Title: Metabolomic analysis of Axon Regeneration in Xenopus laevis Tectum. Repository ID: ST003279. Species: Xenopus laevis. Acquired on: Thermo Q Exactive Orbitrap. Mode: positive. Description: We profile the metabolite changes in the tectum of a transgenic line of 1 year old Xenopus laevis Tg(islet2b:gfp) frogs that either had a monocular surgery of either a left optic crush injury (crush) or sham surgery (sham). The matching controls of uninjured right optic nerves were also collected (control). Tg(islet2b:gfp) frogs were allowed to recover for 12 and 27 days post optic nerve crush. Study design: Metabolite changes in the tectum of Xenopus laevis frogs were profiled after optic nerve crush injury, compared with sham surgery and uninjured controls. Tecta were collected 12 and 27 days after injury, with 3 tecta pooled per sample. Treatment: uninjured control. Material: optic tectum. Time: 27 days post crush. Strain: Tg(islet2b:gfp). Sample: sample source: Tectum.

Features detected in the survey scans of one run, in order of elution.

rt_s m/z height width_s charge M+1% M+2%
188 326.377 3.0e5 5 - - -
188 196.205 2.9e5 5 - - -
188 338.259 2.7e5 4 - - -
188 337.145 2.6e5 4 - - -
188 353.144 2.6e5 5 - - -
188 328.232 2.6e5 5 - - -
188 444.330 2.6e5 7 - - -
188 522.317 2.3e5 5 - - -
188 305.156 2.2e5 8 - - -
188 126.127 2.2e5 6 - - -
188 312.361 2.1e5 4 - - -
188 610.369 2.1e5 5 - - -
188 261.130 1.9e5 5 - - -
188 577.412 1.8e5 6 - - -
188 374.340 1.7e5 5 - - -
189 100.087 1.3e6 7 1 4 -
189 71.024 7.7e5 45 - - -
189 149.082 2.3e5 15 - - -
189 143.081 1.8e5 6 - - -
191 84.058 7.1e5 4 - - -
193 83.056 3.0e5 8 - - -
194 83.062 6.6e5 7 - - -
194 83.053 1.8e5 21 - - -
195 84.058 7.0e5 5 - - -
196 146.117 1.2e6 4 - - -
196 313.320 1.1e6 23 1 21 -
196 314.304 8.7e5 20 - - -
196 282.314 8.1e5 4 1 20 -
196 258.278 7.1e5 25 1 18 -
196 233.200 6.2e5 4 - - -
196 346.309 5.0e5 5 - - -
196 132.102 4.5e5 5 - - -
196 240.180 4.4e5 13 - - -
196 284.322 3.8e5 5 - - -
196 256.262 3.7e5 4 - - -
196 312.288 3.5e5 5 - - -
196 270.278 2.9e5 5 - - -
196 318.278 2.8e5 4 - - -
196 368.424 2.6e5 6 - - -
196 230.247 2.6e5 19 - - -
196 296.294 2.2e5 3 - - -
196 217.104 2.2e5 4 - - -
196 272.277 2.1e5 20 - - -
196 242.283 1.9e5 17 - - -
196 326.377 1.9e5 5 - - -
196 334.286 1.8e5 18 - - -
198 88.112 5.3e5 4 - - -
198 115.123 3.7e5 43 - - -
198 286.309 2.4e5 20 1 18 -
198 320.293 1.9e5 13 1 26 -
198 110.071 1.7e5 29 - - -
199 91.113 7.0e5 12 - - -
201 138.066 1.5e6 21 - - -
201 250.200 5.9e5 91 1 15 -
201 96.056 3.2e5 31 - - -
201 138.122 3.1e5 35 - - -
201 312.216 2.9e5 20 1 22 -
203 84.058 7.2e5 6 - - -
203 136.050 4.2e5 114 - - -
204 91.113 9.2e5 14 - - -
205 152.081 3.7e5 34 - - -
208 139.123 1.8e6 14 1 10 -
208 130.159 1.6e6 20 1 9 -
208 271.273 1.4e6 23 - - -
208 299.304 1.4e6 21 1 20 -
208 324.150 1.3e6 6 - - -
208 285.289 1.1e6 21 - - -
208 97.076 8.7e5 24 - - -
208 240.180 7.3e5 7 1 15 -
208 300.200 7.3e5 9 - - -
208 344.226 6.9e5 13 1 16 -
208 84.058 6.4e5 5 1 8 -
208 256.174 6.1e5 19 - - -
208 212.148 5.8e5 64 1 9 -
208 251.184 5.1e5 21 1 12 -
208 195.122 5.0e5 15 - - -
208 284.206 5.0e5 6 - - -
208 532.382 4.0e5 15 - - -
208 432.279 3.9e5 8 - - -
208 148.096 3.8e5 37 - - -
208 284.322 3.4e5 9 - - -
208 205.079 3.3e5 4 - - -
208 199.000 3.2e5 8 - - -
208 664.461 3.0e5 7 - - -
208 233.174 2.5e5 83 - - -
208 328.232 2.4e5 7 - - -
208 566.343 2.1e5 4 - - -
208 272.257 2.1e5 20 - - -
208 206.102 2.0e5 21 - - -
208 278.066 1.9e5 7 - - -
208 315.307 1.8e5 14 - - -
208 239.148 1.8e5 5 - - -
208 137.045 1.7e5 8 - - -
212 72.081 5.2e5 30 - - -
212 80.050 3.2e5 17 1 8 -
213 94.065 2.3e5 41 - - -
215 69.045 1.6e6 32 - - -
215 75.100 8.6e5 39 - - -
215 378.197 3.3e5 7 1 25 -
215 99.055 1.7e5 42 - - -
216 139.123 1.4e6 8 - - -
216 146.117 1.1e6 4 1 7 -
216 97.076 1.0e6 8 - - -
216 155.117 7.8e5 10 1 9 -
216 195.149 6.6e5 10 1 18 -
216 305.302 5.6e5 5 - - -
216 308.242 5.5e5 32 1 14 -
216 88.112 5.1e5 8 - - -
216 118.086 4.9e5 22 - - -
216 127.123 4.6e5 12 - - -
216 182.190 4.5e5 10 1 14 -
216 316.320 4.4e5 7 1 23 -
216 114.128 4.2e5 54 1 10 -
216 296.242 4.2e5 12 - - -
216 193.133 4.0e5 12 - - -
216 576.408 3.8e5 6 1 31 -
216 101.107 3.6e5 25 - - -
216 282.314 3.1e5 5 - - -
216 488.356 3.1e5 5 - - -
216 620.434 2.8e5 10 - - -
216 284.338 2.6e5 5 - - -
216 153.138 2.3e5 12 - - -
216 284.322 2.3e5 7 - - -
216 336.273 2.1e5 5 - - -
216 708.486 2.0e5 6 - - -
216 144.138 1.8e5 9 - - -
216 337.145 1.7e5 5 - - -
225 84.058 6.6e5 7 - - -
226 75.100 4.6e5 4 - - -
227 158.153 5.0e5 15 - - -
227 80.050 3.7e5 55 - - -
227 83.056 2.5e5 9 - - -
228 118.122 1.2e6 9 - - -
229 167.154 7.4e5 4 - - -
231 101.116 1.3e6 23 - - -
232 158.153 9.3e5 5 - - -
233 69.045 6.6e5 5 - - -
233 124.112 2.2e5 54 - - -
237 72.081 5.3e5 50 - - -
238 69.045 5.6e5 5 - - -
239 158.153 1.1e6 8 1 9 -
239 222.169 5.9e5 93 - - -
239 143.117 5.7e5 36 - - -
239 195.122 2.9e5 89 - - -
239 164.091 1.9e5 51 - - -
239 278.066 1.8e5 4 2 57 -
240 167.154 5.8e5 6 1 16 -
240 146.117 2.5e5 8 - - -
241 210.133 3.3e5 13 - - -
243 156.138 1.8e5 99 - - -
244 71.024 4.6e5 66 - - -
245 125.107 1.6e6 25 - - -
245 138.066 1.6e6 95 - - -
245 158.153 1.0e6 6 - - -
245 91.113 9.9e5 61 - - -
245 95.024 6.2e5 102 - - -
245 168.113 4.4e5 40 1 13 11
245 141.102 3.9e5 39 1 12 -
245 101.071 3.9e5 70 - - -
245 120.055 3.3e5 64 - - -
245 182.128 3.0e5 22 - - -
245 159.112 2.2e5 19 - - -
245 84.081 2.1e5 115 - - -
246 69.045 5.0e5 8 - - -
248 97.076 1.9e6 32 - - -
248 87.092 1.8e6 13 - - -
248 85.076 2.8e5 17 - - -
248 99.092 2.2e5 23 - - -
249 100.087 6.2e5 9 - - -
249 109.076 2.1e5 36 - - -
249 112.095 1.8e5 29 - - -
250 155.087 5.3e5 5 - - -
250 117.113 4.9e5 5 - - -
253 83.056 2.9e5 13 - - -
253 79.029 1.8e5 105 - - -
255 337.145 1.3e6 26 1 25 -
255 117.113 8.7e5 5 - - -
255 212.152 3.5e5 20 1 12 39
255 160.133 2.7e5 16 - - -
255 170.128 2.2e5 25 - - -
255 130.122 1.7e5 29 - - -
256 100.087 8.6e5 27 - - -
256 84.058 6.1e5 5 - - -
259 101.116 2.6e5 5 - - -
262 100.039 2.3e5 18 - - -
263 83.057 2.4e5 12 - - -
265 84.058 6.4e5 14 - - -
265 101.116 3.1e5 8 - - -
266 101.071 3.6e5 32 1 7 -
267 254.159 5.5e5 27 1 14 -
267 131.081 5.0e5 30 - - -
267 278.066 5.0e5 14 2 55 -
268 225.071 1.8e5 21 1 14 -
270 117.113 5.1e5 15 - - -
270 105.110 2.4e5 30 - - -
271 211.136 1.9e6 15 1 11 -
271 87.092 1.5e6 30 - - -
271 241.049 1.1e6 26 1 8 -
271 129.102 1.0e6 58 - - -
271 196.003 8.2e5 26 1 7 -
271 168.126 5.2e5 35 - - -
271 181.028 4.2e5 26 - - -
271 222.054 3.6e5 26 1 8 -
271 206.102 2.6e5 20 - - -
271 178.107 2.6e5 20 - - -
271 160.096 2.2e5 27 - - -
271 237.030 2.2e5 26 - - -
271 169.133 2.0e5 24 - - -
272 167.154 4.9e5 6 - - -
272 200.022 1.9e5 26 - - -
275 124.097 2.0e5 103 - - -
276 79.990 5.4e5 15 - - -
277 91.113 5.8e5 12 - - -
277 134.081 2.5e5 38 - - -
280 153.090 1.2e6 14 - - -
280 85.076 2.8e5 26 - - -
282 83.056 2.0e5 13 - - -
284 134.117 6.9e5 13 - - -
284 157.097 3.8e5 27 1 8 -
287 167.154 3.3e5 5 - - -
288 134.117 7.2e5 4 1 7 -
288 222.169 5.5e5 15 - - -
288 240.180 3.2e5 22 1 12 -
288 196.144 3.1e5 13 1 11 -
288 130.097 2.0e5 12 - - -
289 87.092 2.1e6 12 - - -
289 79.990 1.1e6 12 - - -
289 69.045 4.5e5 13 - - -
289 85.076 3.4e5 8 - - -
289 101.116 3.3e5 14 - - -
289 196.205 2.0e5 23 1 17 -
290 116.107 2.8e5 106 1 8 -
291 136.112 2.3e5 83 - - -
292 102.128 8.7e5 114 - - -
292 95.024 4.2e5 13 1 4 -
292 122.096 2.8e5 103 - - -
293 90.092 6.8e5 12 - - -
294 79.990 5.9e5 4 - - -
294 212.149 3.9e5 12 - - -
294 134.081 2.0e5 9 - - -
296 222.169 5.3e5 13 - - -
296 122.096 2.9e5 7 - - -
298 88.076 1.2e6 7 - - -
298 97.076 6.9e5 12 - - -
298 79.990 6.8e5 7 - - -
298 69.045 3.1e5 7 - - -
298 167.154 2.4e5 10 1 11 -
298 74.098 2.0e5 4 - - -
301 144.982 8.8e5 19 1 4 46
301 240.180 2.4e5 7 - - -
302 215.125 2.6e5 7 - - -
305 118.123 1.8e6 4 - - -
305 111.092 1.2e6 4 - - -
305 97.076 1.0e6 4 1 5 -
305 273.166 6.7e5 4 1 12 -
305 217.104 4.8e5 4 1 7 -
305 86.097 4.0e5 4 - - -
305 85.076 3.6e5 4 - - -
305 69.045 2.6e5 4 - - -
305 332.330 2.5e5 4 1 22 -
305 88.112 2.3e5 4 - - -
305 278.066 2.2e5 4 1 11 -
305 313.198 2.1e5 4 1 14 -
308 95.061 2.1e6 8 - - -
310 81.045 2.1e6 5 1 4 -
310 82.053 6.0e5 4 - - -
313 104.107 1.2e6 9 - - -
313 203.222 3.3e5 8 1 11 -
314 113.107 5.7e5 3 - - -
314 146.980 2.0e5 4 - - -
316 83.061 1.2e6 7 - - -
317 104.107 1.9e6 3 1 5 -
317 118.123 1.6e6 3 1 7 -
317 203.223 1.4e6 3 1 11 -
317 210.133 1.3e6 4 1 7 -
317 100.112 1.2e6 4 1 6 -
317 273.167 1.1e6 3 1 13 -
317 81.045 1.1e6 7 - - -
317 75.100 1.0e6 3 - - -
317 217.104 1.0e6 3 1 8 -
317 106.086 1.0e6 3 1 3 -
317 102.128 9.5e5 4 1 6 -
317 166.107 8.0e5 5 1 6 23
317 111.092 7.9e5 3 1 6 -
317 215.125 7.1e5 4 1 10 -
317 88.076 5.8e5 3 1 4 -
317 255.156 5.7e5 4 1 14 -
317 158.964 5.4e5 8 - - -
317 196.144 4.6e5 3 1 10 -
317 97.076 4.6e5 3 - - -
317 102.092 4.6e5 4 1 5 -
317 125.107 4.5e5 3 1 5 -
317 146.980 4.3e5 6 - - -
317 256.299 4.1e5 4 1 18 -
317 313.198 3.5e5 4 1 16 -
317 298.310 3.4e5 3 1 16 -
317 196.206 3.4e5 3 1 14 -
317 130.159 3.3e5 3 1 9 -
317 304.299 3.2e5 4 1 22 -
317 172.979 3.1e5 13 - - -
317 90.092 3.0e5 4 - - -
317 114.111 2.9e5 3 - - -
317 114.128 2.7e5 3 1 7 -
317 182.190 2.7e5 3 1 11 -
317 332.330 2.6e5 4 1 23 -
317 222.169 2.5e5 6 - - -
317 130.097 2.3e5 3 - - -
317 278.067 2.1e5 3 2 35 -
317 157.097 2.1e5 3 - - -
317 139.123 2.0e5 3 1 8 -
317 134.117 2.0e5 3 - - -
317 318.291 2.0e5 4 1 22 28
317 261.130 1.9e5 4 1 10 -
317 85.077 1.9e5 3 - - -
317 80.948 1.9e5 3 - - -
317 173.078 1.9e5 4 - - -
317 192.123 1.9e5 3 1 6 -
317 301.284 1.9e5 3 1 14 -
318 232.115 2.0e6 4 1 8 1
320 132.003 5.6e5 8 - - -
322 226.951 5.3e5 8 - - -
322 217.104 3.7e5 7 - - -
322 210.133 2.8e5 7 - - -
323 87.092 1.8e5 6 - - -
325 167.154 2.2e5 4 1 9 -
326 226.951 6.2e5 4 1 4 -
326 132.003 6.0e5 6 - - -
326 166.107 3.6e5 4 - - -
326 118.123 3.1e5 6 - - -
326 240.966 3.0e5 15 1 5 -
326 104.107 2.8e5 5 - - -
326 199.990 1.8e5 7 - - -
326 146.018 1.7e5 14 - - -
329 118.123 1.8e5 3 - - -
333 83.061 8.4e5 5 - - -
333 226.951 5.8e5 5 - - -
333 79.990 2.4e5 4 - - -
333 102.128 1.9e5 3 - - -
340 74.097 1.1e6 8 - - -
342 104.107 2.5e5 4 - - -
347 105.042 1.3e6 6 - - -
349 105.042 8.6e5 6 - - -
362 74.097 2.0e5 3 1 4 -
367 105.042 2.3e5 4 - - -
369 74.097 1.8e5 4 1 5 -
370 284.330 5.7e5 5 1 19 2
371 232.115 2.2e5 13 1 9 1
373 105.042 4.3e5 4 - - -
378 104.107 3.7e5 4 1 5 -
383 284.330 7.5e5 4 1 18 2
383 113.107 1.9e5 3 1 8 -
391 104.107 3.7e5 5 1 5 -
391 74.097 2.3e5 6 1 5 -
391 113.107 2.1e5 3 1 9 -
392 284.330 8.0e5 6 1 20 2
394 232.115 1.7e5 6 1 9 -
401 105.042 2.0e5 4 - - -
404 105.042 3.1e5 5 - - -
408 284.330 6.9e5 4 1 20 2
408 113.107 2.2e5 4 1 7 -
417 284.330 6.2e5 6 1 21 2
423 284.330 8.6e5 4 1 19 2
423 83.061 1.9e5 4 - - -
424 113.107 1.7e5 5 1 11 -
434 284.330 3.3e5 7 1 19 2
447 105.042 6.0e5 4 - - -
448 105.042 7.6e5 10 - - -
448 74.097 2.5e5 4 - - -
450 113.107 2.1e5 6 1 7 -
451 284.330 6.7e5 8 1 20 2
451 104.107 4.7e5 6 1 5 -
457 284.330 7.0e5 4 1 20 2
457 102.091 1.9e5 4 1 4 -
468 104.107 3.7e5 3 1 5 -
468 74.097 2.7e5 3 1 3 -
469 284.330 4.5e5 4 1 20 2
474 113.107 2.9e5 5 1 6 -
474 102.091 2.5e5 4 1 5 -
474 83.061 2.1e5 4 1 4 -
480 113.107 2.3e5 7 1 7 -
481 105.042 6.6e5 3 1 8 -
481 284.330 4.8e5 4 1 20 -
481 104.107 3.6e5 3 1 5 -
482 113.107 2.3e5 3 1 7 -
489 74.097 1.8e5 3 1 4 -
492 284.330 3.1e5 8 1 20 -
492 113.107 1.8e5 4 - - -
501 104.107 6.6e5 4 1 5 -
501 284.330 3.8e5 4 1 19 -
501 113.107 3.2e5 4 1 6 -
501 102.092 2.2e5 4 1 6 -
514 284.330 2.8e5 4 1 19 -
522 284.330 4.7e5 4 1 21 2
522 102.091 2.2e5 4 1 6 -
522 83.061 2.1e5 4 - - -
537 284.330 3.4e5 7 1 20 2
540 104.107 1.9e5 4 - - -
545 104.107 2.5e5 3 1 5 -
545 113.107 2.0e5 5 1 7 -
545 284.330 2.0e5 3 1 20 -
